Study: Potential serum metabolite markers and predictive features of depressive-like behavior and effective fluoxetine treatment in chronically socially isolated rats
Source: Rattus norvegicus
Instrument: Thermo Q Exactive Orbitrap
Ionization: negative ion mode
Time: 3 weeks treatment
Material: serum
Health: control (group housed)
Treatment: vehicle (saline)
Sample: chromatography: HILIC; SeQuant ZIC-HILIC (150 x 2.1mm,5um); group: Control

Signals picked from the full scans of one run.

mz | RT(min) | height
279.163 | 6.95 | 8.1e3
213.977 | 7.01 | 4.0e5
766.540 | 7.01 | 3.7e5
738.509 | 7.01 | 2.2e5
871.535 | 7.01 | 1.4e5
764.524 | 7.01 | 9.3e4
762.509 | 7.01 | 5.0e4
173.998 | 7.01 | 4.5e4
881.518 | 7.01 | 4.3e4
194.997 | 7.01 | 3.9e4
98.510 | 7.01 | 3.3e4
157.052 | 7.01 | 9.4e3
132.869 | 7.07 | 2.2e5
265.093 | 7.07 | 9.7e4
752.556 | 7.07 | 6.5e4
780.588 | 7.07 | 3.3e4
726.544 | 7.07 | 2.5e4
165.020 | 7.07 | 2.3e4
531.273 | 7.07 | 1.6e4
808.621 | 7.07 | 1.5e4
90.020 | 7.07 | 1.5e4
98.908 | 7.07 | 1.3e4
843.503 | 7.07 | 8.8e3
138.057 | 7.07 | 8.3e3
742.540 | 7.13 | 3.8e5
89.022 | 7.13 | 3.8e5
714.509 | 7.13 | 3.3e5
89.047 | 7.13 | 9.0e4
268.997 | 7.13 | 8.4e4
276.054 | 7.13 | 7.6e4
507.272 | 7.13 | 7.3e4
483.273 | 7.13 | 7.1e4
246.110 | 7.13 | 6.7e4
332.044 | 7.13 | 4.0e4
782.534 | 7.13 | 3.0e4
392.139 | 7.13 | 2.5e4
754.504 | 7.13 | 2.4e4
831.503 | 7.13 | 2.2e4
118.006 | 7.13 | 1.5e4
861.550 | 7.18 | 3.9e5
